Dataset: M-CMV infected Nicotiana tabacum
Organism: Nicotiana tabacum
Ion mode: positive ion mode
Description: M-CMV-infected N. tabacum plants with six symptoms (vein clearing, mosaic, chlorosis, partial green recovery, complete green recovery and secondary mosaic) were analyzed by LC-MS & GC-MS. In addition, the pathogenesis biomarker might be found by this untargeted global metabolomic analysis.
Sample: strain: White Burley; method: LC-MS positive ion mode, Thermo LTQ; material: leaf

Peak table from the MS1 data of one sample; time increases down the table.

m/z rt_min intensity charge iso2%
393.4 4.65 1.9e4 - -
873.6 4.65 1.8e4 - -
308.3 4.65 1.3e4 - -
563.3 4.65 1.3e4 - -
92.9 4.65 6.8e4 - -
273.3 4.65 2.8e4 - -
882.4 4.65 2.1e4 - -
218.1 4.65 2.1e4 - -
585.6 4.65 2.0e4 - -
90.1 4.65 1.8e4 - -
220.2 4.65 1.7e4 - -
755.6 4.65 1.6e4 - -
320.3 4.65 1.5e4 - -
764.9 4.65 1.4e4 - -
650.5 4.65 1.3e4 - -
543.5 4.65 1.3e4 - -
217.2 4.66 3.7e4 - -
105.1 4.66 3.1e4 - -
256.2 4.66 2.6e4 - -
525.6 4.66 2.1e4 1 -
261.3 4.66 1.4e4 - -
661.5 4.66 1.4e4 - -
313.4 4.67 5.3e4 - -
337.4 4.67 4.8e4 - -
86.3 4.67 2.9e4 - -
286.5 4.67 2.8e4 - -
501.5 4.67 2.7e4 - -
338.3 4.67 2.1e4 - -
335.3 4.67 2.0e4 - -
284.4 4.67 2.0e4 - -
270.3 4.67 1.9e4 - -
431.4 4.67 1.6e4 - -
830.5 4.67 1.6e4 - -
820.7 4.67 1.3e4 - -
268.3 4.68 7.6e4 - -
269.3 4.68 5.3e4 - -
329.4 4.68 1.8e4 - -
426.4 4.68 3.4e4 - -
809.4 4.68 1.5e4 - -
653.3 4.68 1.3e4 - -
631.6 4.69 4.4e4 1 -
523.4 4.69 3.8e4 1 -
627.4 4.69 2.3e4 - -
673.6 4.69 1.6e4 - -
500.3 4.69 1.5e4 - -
645.5 4.69 1.4e4 - -
466.2 4.70 6.1e4 1 -
471.4 4.70 4.6e4 1 -
363.4 4.70 3.8e4 1 -
733.6 4.70 2.3e4 - -
668.3 4.70 2.0e4 - -
815.7 4.70 1.8e4 - -
519.3 4.70 1.4e4 - -
465.5 4.70 1.3e4 - -
734.2 4.70 6.6e4 1 17
722.4 4.70 5.5e4 1 -
739.7 4.70 3.2e4 - -
174.1 4.70 2.0e4 - -
659.2 4.70 1.6e4 - -
766.3 4.70 1.3e4 - -
874.0 4.70 1.3e4 - -
761.6 4.71 4.3e4 1 24
877.7 4.71 3.9e4 - -
479.5 4.71 3.1e4 - -
389.4 4.71 2.7e4 - -
821.2 4.71 2.3e4 - -
295.2 4.71 1.9e4 - -
664.3 4.71 1.8e4 - -
756.3 4.71 1.7e4 - -
839.4 4.71 1.6e4 - -
157.1 4.71 1.5e4 - -
658.5 4.71 1.5e4 - -
669.5 4.72 2.5e4 - -
721.8 4.72 2.0e4 - -
778.5 4.72 1.7e4 - -
172.2 4.72 1.5e4 - -
879.1 4.72 1.4e4 - -
875.9 4.72 1.3e4 - -
754.4 4.72 1.3e4 - -
107.0 4.72 1.3e4 - -
223.2 4.73 3.9e4 - -
793.7 4.73 2.3e4 - -
233.2 4.73 1.5e4 - -
811.6 4.73 1.5e4 1 -
155.1 4.73 1.3e4 - -
688.5 4.73 5.8e4 1 -
105.8 4.73 5.5e4 - -
339.4 4.73 4.1e4 - -
365.4 4.73 3.0e4 - -
895.4 4.73 2.1e4 - -
666.4 4.73 1.7e4 - -
885.6 4.73 1.6e4 - -
639.6 4.73 1.6e4 - -
759.6 4.73 1.6e4 - -
368.5 4.73 1.5e4 - -
671.6 4.74 3.4e4 1 -
687.7 4.74 2.2e4 - -
545.5 4.74 1.6e4 - -
437.4 4.74 1.4e4 - -
839.9 4.74 1.3e4 - -
501.5 4.75 7.2e4 - -
978.6 4.75 2.8e4 1 -
840.7 4.75 2.3e4 1 -
887.7 4.75 2.1e4 - -
897.6 4.75 1.9e4 - -
569.5 4.75 1.6e4 - -
726.7 4.75 1.5e4 - -
883.5 4.76 3.5e4 1 -
840.3 4.76 2.4e4 1 -
527.5 4.76 2.4e4 1 -
325.3 4.76 2.2e4 - -
867.4 4.76 1.8e4 - -
862.6 4.76 1.7e4 - -
861.6 4.76 1.6e4 - -
909.9 4.76 1.5e4 - -
324.5 4.76 1.5e4 - -
820.7 4.76 7.3e4 1 -
822.7 4.76 7.2e4 1 -
826.8 4.76 5.0e4 - -
216.1 4.76 4.4e4 - -
803.2 4.76 4.4e4 - -
633.7 4.76 2.4e4 - -
831.9 4.76 2.3e4 - -
817.4 4.76 2.2e4 1 -
836.6 4.76 2.1e4 - -
221.2 4.76 2.1e4 - -
911.3 4.76 1.4e4 - -
854.4 4.76 1.3e4 - -
822.3 4.77 6.1e4 - -
849.5 4.77 3.1e4 1 -
831.5 4.77 2.9e4 1 -
215.3 4.77 2.6e4 - -
794.8 4.77 2.5e4 1 -
858.5 4.77 2.3e4 1 -
816.7 4.77 2.0e4 - -
825.5 4.77 2.0e4 - -
843.6 4.77 2.0e4 - -
865.5 4.77 1.7e4 - -
842.6 4.77 1.4e4 - -
860.5 4.77 1.3e4 - -
343.3 4.78 1.9e4 - -
474.4 4.78 1.4e4 - -
740.4 4.78 1.3e4 - -
263.3 4.78 3.4e4 - -
340.5 4.78 2.7e4 - -
706.4 4.78 2.7e4 - -
454.3 4.78 1.5e4 - -
192.9 4.78 1.3e4 - -
362.5 4.79 5.4e4 - -
882.5 4.79 1.7e4 - -
427.5 4.80 3.6e4 1 -
422.4 4.80 3.2e4 - -
406.5 4.80 1.6e4 - -
423.4 4.80 1.6e4 1 -
695.1 4.81 7.0e4 1 -
214.3 4.81 6.4e4 - -
851.1 4.81 5.8e4 1 -
873.6 4.81 3.9e4 1 -
934.3 4.81 2.5e4 - -
932.4 4.81 1.5e4 - -
86.3 4.81 3.4e4 - -
527.7 4.81 2.5e4 1 -
791.8 4.81 1.3e4 - -
373.4 4.82 3.3e4 - -
880.1 4.82 2.9e4 - -
385.4 4.82 2.1e4 - -
946.4 4.82 1.9e4 - -
594.6 4.82 1.6e4 - -
321.3 4.82 1.5e4 - -
845.7 4.82 1.4e4 - -
441.3 4.82 1.4e4 - -
593.6 4.82 1.3e4 - -
213.1 4.83 6.4e4 - -
293.2 4.83 5.6e4 - -
311.2 4.83 5.4e4 - -
227.2 4.83 4.3e4 - -
701.3 4.83 3.5e4 - -
986.3 4.83 2.5e4 - -
723.6 4.83 2.4e4 - -
678.2 4.83 2.3e4 - -
711.6 4.83 2.3e4 - -
307.3 4.83 2.0e4 - -
294.3 4.83 1.9e4 - -
953.8 4.83 1.8e4 - -
710.6 4.83 1.8e4 - -
767.5 4.83 1.8e4 - -
717.4 4.83 1.5e4 - -
558.3 4.83 1.4e4 - -
960.8 4.83 1.4e4 - -
971.6 4.83 1.4e4 - -
615.5 4.83 1.3e4 - -
159.1 4.83 3.0e4 - -
315.4 4.83 2.4e4 - -
894.8 4.83 1.4e4 - -
310.3 4.84 2.5e4 - -
504.5 4.84 2.4e4 - -
927.8 4.84 2.2e4 1 -
659.6 4.84 1.4e4 - -
987.0 4.84 1.4e4 - -
268.3 4.85 5.9e4 - -
505.5 4.85 4.5e4 1 -
500.3 4.85 4.1e4 - -
461.5 4.85 3.4e4 - -
502.4 4.85 3.1e4 1 -
501.4 4.85 2.6e4 - -
269.3 4.85 2.3e4 - -
273.2 4.85 2.3e4 - -
850.9 4.85 2.1e4 - -
334.4 4.85 1.8e4 - -
906.6 4.85 1.5e4 - -
864.9 4.85 1.4e4 - -
768.5 4.85 1.3e4 - -
684.5 4.85 1.3e4 - -
891.8 4.85 3.5e4 1 -
878.7 4.85 2.9e4 - -
924.4 4.85 2.5e4 - -
429.4 4.85 2.4e4 - -
686.4 4.85 2.0e4 - -
933.8 4.85 1.9e4 - -
538.3 4.85 1.6e4 - -
699.6 4.85 1.5e4 - -
428.5 4.85 1.4e4 - -
756.8 4.85 1.3e4 - -
691.7 4.86 3.2e4 - -
884.4 4.86 3.2e4 1 -
846.8 4.86 3.0e4 - -
235.2 4.86 2.9e4 - -
875.6 4.86 2.7e4 - -
837.7 4.86 2.3e4 - -
882.2 4.86 2.2e4 - -
807.8 4.86 2.0e4 - -
842.6 4.86 2.0e4 - -
300.6 4.86 1.9e4 - -
861.8 4.86 1.9e4 - -
604.9 4.86 1.9e4 - -
831.0 4.86 1.8e4 - -
931.7 4.86 1.8e4 - -
537.2 4.86 1.7e4 - -
849.7 4.86 1.6e4 - -
645.5 4.86 1.5e4 - -
628.5 4.86 1.5e4 - -
649.6 4.86 1.5e4 - -
902.7 4.86 1.5e4 1 -
341.4 4.86 1.4e4 - -
670.5 4.86 1.4e4 - -
644.7 4.86 1.4e4 - -
485.4 4.86 1.3e4 - -
721.5 4.86 1.3e4 - -
692.0 4.87 1.4e4 - -
363.4 4.88 5.3e4 1 24
358.2 4.88 2.1e4 - -
663.6 4.88 2.0e4 - -
566.4 4.88 1.9e4 - -
450.4 4.88 1.9e4 - -
793.4 4.88 1.8e4 - -
687.5 4.88 1.7e4 - -
833.8 4.88 1.5e4 - -
893.6 4.88 1.4e4 - -
755.7 4.88 1.4e4 - -
829.8 4.88 1.4e4 - -
969.3 4.88 1.4e4 - -
596.6 4.88 1.4e4 - -
709.6 4.88 1.3e4 - -
250.3 4.88 3.7e4 - -
736.4 4.88 2.2e4 - -
747.5 4.88 2.0e4 - -
236.2 4.88 2.0e4 - -
748.5 4.88 1.7e4 - -
873.8 4.88 1.7e4 - -
911.8 4.88 1.6e4 - -
578.5 4.88 1.3e4 - -
648.5 4.88 1.3e4 - -
917.6 4.89 2.0e4 - -
747.9 4.89 1.6e4 - -
722.4 4.89 1.6e4 - -
521.6 4.89 1.4e4 - -
707.6 4.89 1.4e4 - -
409.4 4.89 1.4e4 - -
731.6 4.90 5.0e4 1 -
331.2 4.90 2.2e4 - -
716.6 4.90 1.5e4 - -
753.5 4.90 1.4e4 - -
332.4 4.90 1.4e4 - -
726.3 4.90 3.1e4 - -
752.4 4.90 1.7e4 - -
263.3 4.90 1.6e4 - -
671.6 4.90 1.6e4 - -
838.7 4.90 1.5e4 - -
321.3 4.90 1.4e4 - -
384.4 4.90 1.4e4 - -
377.4 4.91 7.2e4 1 22
585.5 4.91 6.8e4 1 25
372.2 4.91 5.7e4 - -
725.8 4.91 1.6e4 - -
567.5 4.91 1.5e4 - -
314.4 4.92 4.2e4 1 -
667.6 4.92 3.3e4 - -
760.5 4.92 2.8e4 - -
593.5 4.92 2.3e4 - -
739.5 4.92 2.2e4 - -
618.7 4.92 2.2e4 - -
631.5 4.92 2.0e4 - -
326.4 4.92 1.7e4 - -
880.2 4.92 1.6e4 - -
712.6 4.92 1.5e4 - -
597.4 4.92 1.5e4 - -
296.1 4.92 1.4e4 - -
683.6 4.92 1.4e4 - -
582.5 4.92 1.3e4 - -
776.8 4.92 1.3e4 - -
322.2 4.92 6.6e4 - -
662.5 4.92 2.1e4 - -
523.5 4.92 2.0e4 - -
592.4 4.92 1.4e4 - -
193.1 4.92 1.4e4 - -
529.6 4.93 3.5e4 - -
861.9 4.93 2.8e4 - -
223.2 4.93 2.7e4 - -
541.5 4.93 2.6e4 - -
733.7 4.93 2.2e4 1 -
536.4 4.93 2.2e4 - -
893.9 4.93 1.9e4 - -
195.1 4.94 5.6e4 - -
859.8 4.94 4.2e4 - -
891.8 4.94 3.5e4 - -
957.8 4.94 2.7e4 - -
763.6 4.94 2.2e4 - -
418.2 4.94 2.0e4 - -
553.3 4.94 1.9e4 - -
524.4 4.94 1.9e4 - -
469.4 4.94 1.9e4 1 -
737.9 4.94 1.8e4 - -
764.6 4.94 1.7e4 - -
642.5 4.94 1.7e4 - -
611.3 4.94 1.5e4 - -
347.5 4.95 5.4e4 - -
313.4 4.95 4.0e4 - -
665.6 4.95 2.3e4 - -
864.5 4.95 1.6e4 1 -
898.4 4.95 1.5e4 - -
409.4 4.96 6.6e4 1 -
387.4 4.96 4.5e4 - -
213.1 4.96 4.0e4 - -
588.2 4.96 3.6e4 1 -
602.4 4.96 3.3e4 1 -
607.6 4.96 2.2e4 1 -
684.4 4.96 1.8e4 - -
439.3 4.96 1.7e4 - -
443.3 4.96 1.4e4 - -
451.3 4.96 1.3e4 - -
678.1 4.96 1.3e4 - -
894.8 4.96 1.3e4 - -
999.7 4.96 5.3e4 - -
653.6 4.96 3.4e4 - -
796.7 4.96 3.3e4 - -
648.4 4.96 3.2e4 - -
373.3 4.96 2.9e4 1 -
247.3 4.96 2.9e4 - -
450.5 4.96 2.5e4 - -
778.6 4.96 2.2e4 - -
555.5 4.96 2.1e4 - -
759.9 4.96 1.9e4 - -
682.5 4.96 1.6e4 - -
685.5 4.96 1.6e4 - -
767.6 4.96 1.5e4 - -
739.7 4.97 7.3e4 1 -
277.3 4.97 6.7e4 - -
762.9 4.97 4.8e4 - -
368.3 4.97 4.4e4 - -
351.3 4.97 3.9e4 - -
455.5 4.97 3.3e4 1 -
275.3 4.97 2.9e4 - -
460.4 4.97 2.0e4 - -
843.6 4.97 1.9e4 - -
544.6 4.97 1.7e4 - -
686.6 4.97 1.6e4 - -
444.4 4.97 1.6e4 - -
736.6 4.97 1.6e4 - -
883.4 4.97 1.6e4 - -
916.5 4.97 1.6e4 - -
775.7 4.97 1.5e4 - -
285.3 4.97 1.5e4 - -
537.4 4.97 1.4e4 - -
805.5 4.97 1.3e4 - -
758.5 4.97 1.3e4 - -
471.7 4.97 2.4e4 - -
547.6 4.97 2.3e4 - -
960.7 4.97 2.2e4 - -
928.8 4.97 1.9e4 - -
657.5 4.98 2.4e4 1 -
568.3 4.98 1.8e4 - -
242.3 4.98 1.6e4 - -
584.4 4.98 1.4e4 - -
899.4 4.98 1.4e4 - -
851.9 4.98 1.4e4 - -
857.8 4.99 5.6e4 1 -
569.6 4.99 3.9e4 1 -
903.7 4.99 2.6e4 1 -
917.7 4.99 2.5e4 1 -
564.3 4.99 2.4e4 - -
